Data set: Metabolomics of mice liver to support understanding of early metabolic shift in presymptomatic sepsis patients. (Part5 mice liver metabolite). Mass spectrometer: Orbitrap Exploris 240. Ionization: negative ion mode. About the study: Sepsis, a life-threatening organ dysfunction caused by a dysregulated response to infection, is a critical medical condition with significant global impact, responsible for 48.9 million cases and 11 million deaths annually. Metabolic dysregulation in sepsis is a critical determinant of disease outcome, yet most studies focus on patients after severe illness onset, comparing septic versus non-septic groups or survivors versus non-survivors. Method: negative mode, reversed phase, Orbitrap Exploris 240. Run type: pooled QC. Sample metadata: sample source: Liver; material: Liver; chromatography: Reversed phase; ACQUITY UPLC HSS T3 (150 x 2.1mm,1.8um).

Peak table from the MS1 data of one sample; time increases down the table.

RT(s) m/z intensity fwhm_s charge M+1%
517 371.901 8.1e4 64 - -
517 245.887 6.9e4 57 - -
517 524.775 4.1e4 12 - -
517 295.882 4.0e4 53 - -
517 203.886 2.4e5 60 - -
517 226.892 1.6e5 55 - -
517 420.841 1.1e5 65 - -
517 686.752 9.3e4 36 - -
517 223.901 9.3e4 17 - -
517 525.808 7.3e4 24 - -
517 173.909 6.2e4 54 - -
517 233.155 6.2e4 5 - -
517 556.765 5.1e4 14 - -
517 484.834 4.5e4 62 - -
517 163.978 4.3e4 53 - -
517 556.720 4.3e4 40 - -
518 219.863 1.5e5 51 - -
518 143.935 1.5e5 64 - -
518 297.827 7.8e4 57 - -
518 446.906 6.5e4 52 - -
519 307.856 2.4e5 71 - -
519 238.937 1.1e5 53 - -
519 294.880 3.8e4 55 - -
519 176.909 8.8e4 34 - -
519 125.899 6.9e4 57 - -
519 197.902 5.0e4 57 - -
519 349.867 4.7e4 18 - -
519 327.831 4.4e4 18 - -
519 318.798 4.3e4 55 - -
519 390.871 3.8e4 6 - -
520 724.703 6.3e4 22 - -
520 212.921 4.2e4 38 - -
521 93.909 4.9e4 20 - -
521 175.962 4.4e4 16 - -
521 88.933 4.3e4 64 - -
521 346.864 4.1e4 38 - -
521 289.934 2.1e5 55 - -
521 279.905 2.0e5 53 - -
521 252.916 1.5e5 54 - -
521 310.931 9.7e4 69 - -
521 458.161 9.3e4 3 - -
521 228.908 6.8e4 30 - -
521 200.859 6.7e4 5 - -
521 281.902 6.6e4 38 - -
521 161.894 6.1e4 32 - -
521 174.926 5.1e4 18 - -
521 276.874 4.8e4 30 - -
521 497.849 4.8e4 50 - -
521 285.853 4.3e4 13 - -
522 313.239 2.6e5 3 1 25
522 656.715 9.3e4 25 - -
522 448.132 8.2e4 3 - -
522 102.934 7.6e4 7 - -
522 511.793 7.0e4 30 - -
523 292.869 5.2e4 37 - -
523 446.161 5.2e4 17 - -
523 146.931 5.8e4 63 - -
523 269.877 5.2e4 32 - -
523 523.774 4.9e4 59 - -
523 250.884 4.1e4 15 - -
523 121.923 3.7e4 42 - -
524 223.902 9.5e4 9 - -
524 219.951 8.8e4 10 - -
524 589.762 7.2e4 22 - -
524 165.933 5.1e4 40 - -
524 175.910 4.4e4 49 - -
524 464.803 4.0e4 68 - -
525 471.837 7.3e4 74 - -
525 548.798 5.3e4 36 - -
525 86.947 3.8e4 6 - -
525 253.919 1.6e5 64 - -
525 178.978 1.6e5 64 - -
525 593.796 5.9e4 30 - -
525 586.818 5.7e4 45 - -
525 302.912 5.1e4 41 - -
525 486.786 4.8e4 62 - -
526 189.858 5.0e4 5 - -
526 257.920 4.0e4 76 - -
527 388.155 6.6e4 3 - -
527 402.867 5.0e4 16 - -
527 385.163 4.1e4 9 - -
528 559.176 2.0e5 5 - -
528 390.907 1.1e5 7 - -
528 553.212 8.2e4 3 - -
528 189.940 5.3e4 10 - -
528 342.854 3.7e4 38 - -
528 559.237 2.6e5 5 1 29
528 421.227 2.4e5 5 1 24
528 913.588 2.3e5 3 1 44
528 615.268 2.2e5 5 1 42
528 609.251 2.1e5 3 - -
528 456.304 1.8e5 3 - -
528 624.216 1.7e5 5 - -
528 265.148 1.5e5 5 - -
528 565.239 1.5e5 5 - -
528 761.197 1.3e5 5 - -
528 560.183 1.3e5 5 - -
528 620.222 1.3e5 5 - -
528 715.201 1.2e5 4 - -
528 229.937 1.1e5 9 - -
528 157.931 1.0e5 8 - -
528 677.239 9.9e4 5 - -
528 469.264 9.0e4 5 1 48
528 523.290 7.8e4 3 - -
528 530.205 7.7e4 3 - -
528 572.148 7.1e4 4 - -
528 574.225 7.1e4 3 - -
528 669.162 7.0e4 3 - -
528 102.933 6.8e4 3 - -
528 442.166 6.7e4 4 - -
528 554.196 6.7e4 3 - -
528 935.512 6.6e4 3 - -
528 655.166 6.3e4 3 - -
528 175.942 6.1e4 31 - -
528 633.228 6.1e4 4 - -
528 557.198 6.0e4 3 - -
528 501.275 6.0e4 3 - -
528 353.200 6.0e4 5 - -
528 593.273 5.8e4 3 - -
528 695.137 4.6e4 3 - -
528 323.169 4.3e4 16 - -
528 524.208 4.2e4 3 - -
528 239.067 3.8e4 7 - -
529 923.544 2.7e5 3 1 57
529 410.299 2.1e5 3 - -
529 403.953 1.9e5 5 1 24
529 725.149 1.8e5 5 1 38
529 703.166 1.7e5 3 1 38
529 527.275 1.7e5 5 1 33
529 543.257 1.6e5 3 - -
529 496.285 1.6e5 3 - -
529 494.228 1.5e5 3 - -
529 110.976 1.4e5 5 - -
529 501.202 1.3e5 3 - -
529 647.206 1.3e5 5 - -
529 113.989 1.3e5 6 - -
529 598.240 1.2e5 3 - -
529 737.498 1.1e5 3 - -
529 683.256 9.9e4 5 - -
529 574.145 9.2e4 3 - -
529 217.953 9.1e4 7 - -
529 936.516 7.3e4 3 - -
529 755.182 6.5e4 4 - -
529 803.092 6.3e4 3 - -
529 495.267 6.3e4 3 - -
529 455.313 6.2e4 3 - -
529 141.936 5.5e4 9 - -
529 555.196 5.5e4 3 - -
529 611.155 5.5e4 4 - -
529 203.074 5.2e4 17 - -
529 152.978 4.3e4 5 - -
529 649.131 4.2e4 3 - -
529 388.890 3.8e4 9 - -
530 255.929 1.5e5 7 - -
530 793.136 1.3e5 5 - -
530 549.201 1.2e5 5 - -
530 692.203 1.1e5 5 - -
530 687.193 1.0e5 4 - -
530 185.947 8.9e4 6 - -
530 569.306 8.7e4 3 - -
530 561.174 7.1e4 5 - -
530 101.981 6.1e4 11 - -
530 573.218 6.0e4 5 - -
530 615.195 5.7e4 3 - -
530 293.178 5.5e4 7 - -
530 186.934 5.5e4 15 - -
530 614.187 5.5e4 5 - -
530 839.142 5.4e4 4 - -
530 553.877 5.3e4 5 - -
530 745.225 5.2e4 4 - -
530 537.252 4.7e4 4 - -
530 142.944 4.2e4 11 - -
530 147.942 4.0e4 86 - -
530 290.890 3.9e4 16 - -
530 187.098 3.8e4 30 - -
530 391.907 3.7e4 7 - -
530 569.206 1.7e5 6 1 49
530 455.188 9.3e4 5 - -
530 393.250 8.7e4 3 - -
530 300.920 8.7e4 7 - -
530 544.204 6.1e4 5 - -
530 647.133 5.6e4 4 - -
531 446.161 1.9e5 4 - -
531 436.132 1.5e5 3 - -
531 394.152 1.0e5 3 - -
531 445.149 8.5e4 3 - -
531 472.109 7.4e4 3 - -
531 463.890 4.3e4 8 - -
532 377.162 9.7e4 3 - -
532 219.951 9.6e4 4 - -
532 300.067 8.8e4 3 - -
532 158.939 4.9e4 29 - -
532 175.961 4.4e4 9 - -
532 556.817 3.9e4 4 - -
532 397.138 3.8e4 7 - -
532 102.934 7.8e4 10 - -
532 496.790 5.2e4 7 - -
532 302.874 4.0e4 20 - -
534 223.901 1.0e5 10 - -
534 191.932 5.4e4 20 - -
534 610.810 5.1e4 14 - -
534 256.921 3.7e4 7 - -
535 556.720 4.5e4 12 - -
535 214.880 4.0e4 8 - -
536 98.939 9.8e4 9 - -
536 106.944 5.4e4 13 - -
536 119.908 2.5e5 36 - -
536 544.997 1.6e5 3 1 40
536 600.007 9.5e4 3 - -
536 530.024 9.0e4 3 - -
536 511.962 7.6e4 3 - -
536 525.986 6.4e4 3 - -
536 83.931 5.2e4 6 - -
536 165.844 4.6e4 9 - -
536 263.866 4.2e4 29 - -
536 518.041 4.0e4 3 - -
536 426.829 3.8e4 6 - -
536 165.894 3.7e4 10 - -
537 661.062 6.9e4 6 - -
537 673.742 3.9e4 20 - -
537 519.779 3.7e4 7 - -
538 447.144 1.3e5 5 - -
538 396.147 1.1e5 5 - -
538 457.099 1.0e5 7 - -
538 525.087 9.4e4 7 - -
538 346.864 4.0e4 136 - -
538 593.074 6.8e4 5 - -
538 515.131 6.2e4 5 - -
539 212.921 4.5e4 18 - -
539 458.862 4.0e4 23 - -
540 219.951 9.9e4 12 - -
540 478.777 5.2e4 44 - -
540 544.819 4.6e4 20 - -
540 426.828 4.5e4 3 - -
540 231.871 3.8e4 33 - -
541 102.933 6.4e4 5 - -
541 318.798 4.7e4 11 - -
541 452.923 4.3e4 23 - -
542 121.923 4.3e4 37 - -
542 289.895 4.0e4 32 - -
542 293.179 4.7e4 15 - -
542 358.841 4.1e4 41 - -
543 398.072 1.3e5 3 - -
543 210.867 5.3e4 112 - -
544 408.101 1.9e5 4 1 23
544 418.130 1.2e5 4 - -
544 400.068 7.7e4 3 - -
544 421.078 7.6e4 4 - -
544 421.188 6.9e4 3 - -
544 431.107 6.1e4 3 - -
544 438.179 5.8e4 3 - -
544 489.175 5.6e4 3 - -
544 224.909 4.3e4 50 - -
544 482.138 1.0e5 5 - -
544 152.978 4.4e4 12 - -
544 308.863 4.1e4 12 - -
544 178.904 3.8e4 9 - -
545 495.115 2.5e5 4 1 23
545 459.138 2.4e5 4 1 24
545 514.148 1.3e5 5 - -
545 550.126 6.4e4 3 - -
545 141.913 6.1e4 22 - -
545 434.137 5.3e4 4 - -
545 417.208 5.2e4 7 - -
545 490.169 4.9e4 5 - -
545 738.021 4.7e4 3 - -
545 593.099 4.0e4 5 - -
545 505.244 3.8e4 3 - -
546 383.221 7.9e4 3 - -
546 508.086 6.1e4 5 - -
546 444.166 5.5e4 3 - -
546 455.188 5.3e4 10 - -
546 480.140 5.0e4 4 - -
546 463.889 4.6e4 20 - -
546 510.083 4.7e4 3 - -
546 248.922 4.0e4 13 - -
546 285.940 3.9e4 3 - -
548 102.934 8.4e4 6 - -
548 309.857 3.9e4 21 - -
548 532.220 9.2e4 3 - -
548 542.249 7.8e4 3 - -
548 522.193 4.5e4 3 - -
549 443.332 1.9e5 3 - -
549 624.708 4.5e4 20 - -
549 342.854 3.8e4 27 - -
549 494.815 3.7e4 16 - -
550 474.781 3.9e4 26 - -
550 223.901 1.2e5 44 - -
550 506.204 1.1e5 5 - -
550 219.951 8.5e4 6 - -
550 567.157 7.0e4 3 - -
550 271.228 4.5e4 6 - -
550 297.925 4.1e4 93 - -
551 489.214 1.7e5 4 - -
551 557.202 1.2e5 4 1 27
551 212.911 1.1e5 3 - -
551 260.917 5.5e4 74 - -
551 149.004 3.7e4 9 - -
552 635.145 5.3e4 4 - -
552 598.854 5.3e4 106 - -
552 206.855 5.1e4 132 - -
553 102.934 8.9e4 11 - -
553 474.192 4.9e4 15 - -
553 489.825 4.2e4 34 - -
553 464.803 3.9e4 32 - -
553 385.163 3.7e4 12 - -
553 556.817 3.9e4 28 - -
553 573.789 3.7e4 11 - -
554 416.150 5.6e4 6 - -
555 541.824 3.7e4 25 - -
555 510.133 8.4e4 5 - -
555 423.075 6.4e4 4 - -
555 490.132 4.3e4 3 - -
555 141.936 3.9e4 22 - -
555 582.881 3.7e4 3 - -
556 421.079 1.8e5 4 - -
556 709.991 1.6e5 4 1 31
556 373.204 1.2e5 4 - -
556 520.162 1.1e5 4 - -
556 418.130 1.0e5 4 - -
556 699.962 1.0e5 3 - -
556 480.103 9.1e4 4 - -
556 367.907 8.0e4 43 - -
556 431.107 8.0e4 4 - -
556 402.066 6.6e4 3 - -
556 470.074 5.4e4 5 - -
556 564.061 5.3e4 3 - -
556 476.088 4.2e4 4 - -
556 701.961 4.0e4 3 - -
557 219.951 8.8e4 14 - -
557 183.856 8.7e4 3 - -
557 434.049 7.6e4 3 - -
557 436.046 7.2e4 3 - -
557 104.929 5.0e4 35 - -
557 397.139 4.3e4 5 - -
557 248.922 3.9e4 13 - -
557 158.939 3.8e4 9 - -
557 524.776 4.7e4 43 - -
557 611.718 3.7e4 6 - -
558 619.289 7.9e4 3 - -
558 250.145 7.5e4 3 - -
558 349.903 4.6e4 26 - -
558 199.887 4.5e4 86 - -
558 515.823 4.5e4 26 - -
559 371.292 6.7e4 3 - -
559 747.692 5.0e4 32 - -
559 793.690 4.6e4 11 - -
559 257.920 4.5e4 20 - -
560 619.767 5.1e4 29 - -
560 238.858 4.2e4 35 - -
561 624.754 4.1e4 26 - -
561 102.934 8.2e4 4 - -
561 172.894 4.5e4 63 - -
561 530.792 3.8e4 10 - -
561 398.887 3.8e4 10 - -
561 327.906 3.7e4 9 - -
562 209.919 3.9e4 4 - -
563 744.784 3.8e4 9 - -
563 530.867 6.1e4 65 - -
563 175.962 5.2e4 24 - -
565 361.166 7.8e4 3 - -
565 482.166 7.4e4 12 - -
565 429.154 5.1e4 3 - -
565 378.157 5.8e4 3 - -
565 619.767 4.6e4 3 - -
566 461.160 1.4e5 6 - -
566 607.090 7.5e4 5 - -
566 675.078 6.5e4 6 - -
566 529.147 5.4e4 8 - -
566 512.118 4.7e4 3 - -
566 406.862 4.2e4 11 - -
567 123.902 2.2e5 140 - -
567 219.951 1.1e5 7 - -
567 539.103 9.6e4 5 - -
567 162.934 4.7e4 6 - -
567 256.868 4.3e4 21 - -
567 171.947 4.2e4 8 - -
567 397.138 3.8e4 7 - -
567 471.115 1.1e5 6 - -
567 410.162 1.0e5 7 - -
567 492.195 5.8e4 10 - -
567 212.921 5.2e4 21 - -
567 484.163 5.1e4 8 - -
567 673.742 4.0e4 11 - -
568 384.874 4.5e4 105 - -
568 747.692 4.1e4 29 - -
568 114.949 4.0e4 14 - -
569 309.857 4.3e4 36 - -
569 474.192 4.0e4 28 - -
569 463.890 3.7e4 14 - -
569 573.332 2.4e5 4 1 32
569 266.896 4.5e4 65 - -
569 271.874 3.7e4 17 - -
571 174.926 6.1e4 19 - -
572 102.934 7.1e4 5 - -
572 271.893 6.7e4 78 - -
573 617.358 1.4e5 5 - -
573 339.807 4.8e4 103 - -
573 489.825 4.3e4 9 - -
573 666.060 5.5e4 7 - -
